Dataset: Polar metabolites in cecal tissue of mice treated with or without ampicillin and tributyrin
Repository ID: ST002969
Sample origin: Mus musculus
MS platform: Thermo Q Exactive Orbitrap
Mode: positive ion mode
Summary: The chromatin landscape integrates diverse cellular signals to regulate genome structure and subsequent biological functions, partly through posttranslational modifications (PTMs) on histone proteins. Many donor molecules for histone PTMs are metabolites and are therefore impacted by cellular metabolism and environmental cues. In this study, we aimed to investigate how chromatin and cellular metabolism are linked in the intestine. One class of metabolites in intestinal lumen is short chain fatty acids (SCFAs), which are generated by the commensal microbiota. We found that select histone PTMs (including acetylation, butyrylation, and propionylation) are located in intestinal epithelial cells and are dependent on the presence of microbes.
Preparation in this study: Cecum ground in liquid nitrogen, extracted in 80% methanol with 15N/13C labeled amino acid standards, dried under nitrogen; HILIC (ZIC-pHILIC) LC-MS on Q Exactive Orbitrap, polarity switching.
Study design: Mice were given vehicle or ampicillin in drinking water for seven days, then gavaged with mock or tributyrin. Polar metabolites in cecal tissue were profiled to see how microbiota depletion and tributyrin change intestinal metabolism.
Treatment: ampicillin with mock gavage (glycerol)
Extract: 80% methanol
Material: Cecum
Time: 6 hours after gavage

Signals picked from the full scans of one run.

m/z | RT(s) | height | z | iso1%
124.100 | 659 | 4.0e6 | - | -
143.118 | 659 | 3.9e6 | - | -
117.067 | 659 | 1.5e6 | - | -
121.081 | 659 | 1.2e6 | - | -
157.097 | 659 | 1.2e6 | - | -
126.091 | 659 | 1.0e6 | - | -
131.081 | 659 | 9.4e5 | - | -
70.065 | 661 | 1.2e7 | 1 | 5
75.075 | 661 | 1.2e6 | - | -
72.974 | 663 | 3.5e6 | - | -
104.141 | 665 | 1.4e6 | - | -
104.107 | 667 | 1.6e9 | 1 | 0
105.110 | 667 | 9.0e7 | 1 | 2
58.065 | 667 | 4.7e6 | - | -
207.207 | 667 | 2.1e6 | - | -
59.073 | 667 | 1.1e6 | - | -
72.975 | 671 | 1.4e6 | - | -
203.139 | 673 | 3.2e6 | - | -
265.112 | 673 | 2.0e6 | - | -
60.081 | 674 | 4.9e7 | 1 | 4
86.096 | 674 | 2.3e6 | 1 | 7
229.155 | 674 | 1.5e6 | - | -
87.092 | 676 | 9.7e5 | - | -
284.099 | 678 | 2.1e6 | 1 | 11
234.077 | 678 | 1.9e6 | - | -
126.102 | 678 | 1.6e6 | - | -
158.092 | 678 | 1.3e6 | 1 | 6
322.055 | 678 | 1.1e6 | - | -
212.095 | 680 | 1.2e7 | 1 | 7
267.134 | 680 | 4.0e6 | 1 | 16
171.113 | 680 | 2.5e6 | 1 | 9
277.089 | 680 | 1.5e6 | - | -
312.111 | 680 | 1.5e6 | 1 | 11
186.087 | 680 | 1.1e6 | 1 | 8
152.057 | 680 | 1.0e6 | - | -
170.092 | 682 | 1.2e7 | 1 | 8
134.117 | 682 | 9.3e5 | - | -
90.091 | 684 | 1.3e7 | 1 | 4
198.087 | 684 | 1.9e6 | 1 | 9
143.081 | 684 | 1.1e6 | - | -
146.081 | 686 | 5.2e6 | 1 | 7
187.108 | 686 | 2.3e6 | 1 | 7
148.097 | 686 | 1.3e6 | 1 | 7
86.060 | 686 | 1.3e6 | - | -
254.161 | 688 | 9.5e5 | - | -
106.086 | 692 | 8.9e6 | 1 | 5
162.112 | 694 | 8.0e8 | 1 | 8
58.065 | 694 | 5.4e6 | - | -
163.110 | 694 | 3.3e6 | - | -
59.073 | 694 | 1.7e6 | - | -
160.133 | 696 | 9.7e7 | 1 | 8
137.071 | 696 | 4.9e6 | 1 | 10
72.975 | 696 | 1.7e6 | - | -
59.060 | 699 | 2.2e7 | 1 | 3
146.117 | 703 | 4.7e7 | 1 | 7
122.081 | 707 | 2.5e7 | 1 | 4
280.139 | 707 | 2.4e6 | 1 | 14
189.123 | 707 | 1.7e6 | 1 | 11
151.035 | 707 | 1.1e6 | - | -
190.107 | 711 | 2.9e6 | 1 | 7
250.051 | 711 | 2.0e6 | - | -
167.048 | 717 | 4.0e6 | 1 | 4
224.113 | 722 | 4.2e6 | 1 | 9
118.086 | 724 | 5.7e7 | 1 | 5
212.095 | 724 | 1.1e7 | 1 | 7
100.075 | 724 | 3.7e6 | 1 | 5
134.081 | 724 | 1.6e6 | 1 | 6
87.044 | 724 | 1.6e6 | 1 | 3
86.060 | 724 | 1.4e6 | 1 | 5
205.068 | 726 | 8.7e6 | 1 | 7
104.070 | 728 | 1.6e7 | 1 | 5
182.081 | 728 | 1.5e7 | 1 | 9
192.108 | 728 | 3.3e6 | - | -
165.055 | 728 | 1.4e6 | 1 | 14
139.050 | 730 | 8.8e6 | - | -
368.127 | 730 | 3.1e6 | 1 | 16
256.081 | 730 | 2.9e6 | 1 | 11
277.089 | 730 | 2.2e6 | 1 | 9
293.063 | 730 | 2.0e6 | 1 | 12
103.086 | 730 | 9.0e5 | - | -
124.039 | 730 | 8.8e5 | 1 | 6
137.071 | 732 | 7.1e7 | 1 | 7
130.097 | 732 | 1.8e6 | - | -
300.165 | 738 | 1.1e6 | 1 | 11
76.076 | 738 | 9.8e5 | 1 | 4
117.066 | 740 | 3.9e6 | 1 | 4
160.076 | 746 | 3.5e7 | 1 | 10
177.102 | 746 | 2.7e7 | 1 | 11
164.092 | 746 | 9.6e5 | 1 | 6
175.108 | 749 | 6.7e6 | 1 | 8
184.060 | 749 | 2.2e6 | 1 | 8
188.103 | 751 | 1.2e6 | 1 | 8
182.092 | 751 | 1.1e6 | 1 | 9
170.092 | 753 | 3.6e6 | 1 | 8
216.098 | 753 | 1.1e6 | 1 | 8
467.251 | 754 | 1.5e6 | 1 | 25
173.092 | 755 | 1.4e6 | - | -
127.050 | 759 | 4.1e6 | 1 | 5
59.060 | 759 | 1.5e6 | 1 | 3
188.092 | 759 | 1.4e6 | 1 | 8
86.060 | 761 | 1.5e6 | 1 | 4
174.087 | 767 | 3.2e6 | 1 | 6
244.129 | 769 | 1.1e6 | 1 | 9
276.192 | 771 | 3.2e6 | 1 | 12
280.092 | 773 | 6.1e6 | 1 | 8
296.066 | 773 | 4.1e6 | 1 | 9
284.106 | 777 | 3.6e6 | - | -
362.084 | 777 | 1.5e6 | - | -
537.194 | 777 | 7.8e6 | 1 | 18
553.168 | 777 | 3.8e6 | 1 | 16
526.197 | 777 | 1.8e6 | 2 | 49
654.748 | 777 | 1.3e6 | 2 | 61
258.110 | 778 | 4.4e8 | 1 | 9
262.103 | 778 | 6.5e6 | 2 | 22
104.107 | 778 | 4.3e6 | 1 | 8
261.605 | 778 | 1.7e6 | - | -
794.296 | 779 | 3.2e6 | 1 | 28
515.213 | 781 | 5.8e7 | 1 | 18
772.314 | 781 | 3.1e6 | 1 | 28
523.198 | 781 | 1.9e6 | 1 | 18
72.976 | 782 | 2.7e6 | - | -
646.281 | 784 | 4.8e6 | 1 | 24
389.179 | 786 | 1.4e7 | 1 | 14
777.351 | 786 | 9.5e5 | 1 | 29
487.198 | 786 | 8.9e5 | - | -
72.976 | 788 | 3.2e6 | - | -
132.027 | 788 | 1.2e6 | - | -
520.249 | 788 | 1.3e6 | 1 | 18
651.318 | 790 | 1.3e6 | 1 | 25
230.096 | 791 | 5.4e6 | 1 | 9
87.079 | 791 | 1.1e6 | - | -
132.077 | 793 | 1.7e9 | 1 | 4
263.146 | 793 | 2.8e7 | 1 | 8
133.074 | 793 | 1.7e7 | 1 | 5
72.055 | 793 | 1.4e6 | - | -
525.285 | 794 | 1.0e6 | 1 | 19
361.165 | 795 | 1.2e6 | - | -
132.126 | 801 | 9.5e5 | - | -
217.129 | 803 | 1.7e6 | - | -
129.066 | 805 | 2.8e6 | - | -
90.055 | 806 | 1.5e8 | 1 | 4
131.081 | 806 | 1.3e6 | - | -
74.060 | 808 | 5.4e6 | 1 | 4
168.077 | 808 | 4.2e6 | 1 | 8
190.107 | 808 | 2.5e6 | 1 | 10
94.062 | 808 | 1.5e6 | - | -
120.065 | 810 | 6.8e7 | 1 | 4
102.055 | 810 | 8.8e6 | 1 | 6
125.076 | 810 | 2.7e6 | - | -
140.034 | 812 | 1.3e6 | - | -
379.121 | 812 | 1.1e6 | 1 | 14
156.077 | 816 | 8.8e7 | 1 | 7
146.092 | 816 | 1.5e7 | 1 | 5
262.128 | 816 | 3.3e6 | 1 | 14
189.123 | 816 | 2.8e6 | 1 | 8
229.118 | 816 | 9.4e5 | - | -
110.071 | 818 | 4.6e6 | 1 | 7
247.058 | 818 | 2.8e6 | 1 | 7
157.074 | 818 | 9.3e5 | - | -
165.088 | 822 | 8.5e6 | - | -
349.117 | 824 | 2.8e7 | 1 | 14
174.076 | 824 | 2.6e6 | 1 | 7
266.160 | 824 | 1.0e6 | - | -
110.027 | 826 | 6.5e6 | 1 | 3
248.113 | 827 | 2.1e6 | 1 | 9
304.150 | 827 | 1.6e6 | 1 | 13
204.087 | 827 | 1.6e6 | 1 | 8
282.118 | 827 | 1.2e6 | 1 | 8
322.106 | 833 | 3.7e6 | 1 | 14
266.123 | 833 | 1.9e6 | 1 | 12
176.103 | 833 | 1.5e6 | 1 | 5
386.165 | 833 | 9.8e5 | 1 | 16
213.098 | 833 | 9.0e5 | - | -
104.070 | 835 | 4.0e7 | 1 | 5
87.044 | 835 | 7.4e6 | 1 | 5
86.060 | 835 | 6.8e6 | - | -
252.108 | 835 | 4.2e6 | - | -
234.097 | 835 | 2.0e6 | 1 | 10
206.152 | 837 | 1.8e6 | - | -
225.123 | 841 | 3.7e6 | 1 | 14
108.011 | 841 | 1.8e6 | - | -
126.022 | 846 | 2.8e8 | 1 | 2
251.036 | 846 | 2.0e7 | 1 | 4
167.048 | 846 | 9.6e6 | 1 | 5
84.044 | 846 | 9.3e6 | - | -
143.048 | 846 | 5.8e6 | 1 | 3
108.011 | 846 | 2.3e6 | - | -
127.021 | 846 | 2.1e6 | - | -
127.019 | 846 | 9.3e5 | - | -
501.066 | 847 | 6.3e6 | 1 | 12
626.080 | 847 | 3.5e6 | 1 | 17
751.095 | 847 | 1.5e6 | 1 | 23
574.095 | 847 | 1.0e6 | 1 | 19
147.076 | 848 | 2.6e8 | 1 | 6
130.050 | 848 | 7.4e7 | 1 | 6
176.092 | 848 | 5.7e6 | 1 | 8
101.071 | 848 | 4.3e6 | 1 | 4
171.076 | 848 | 2.8e6 | 1 | 9
376.051 | 848 | 2.6e6 | - | -
148.073 | 848 | 1.9e6 | - | -
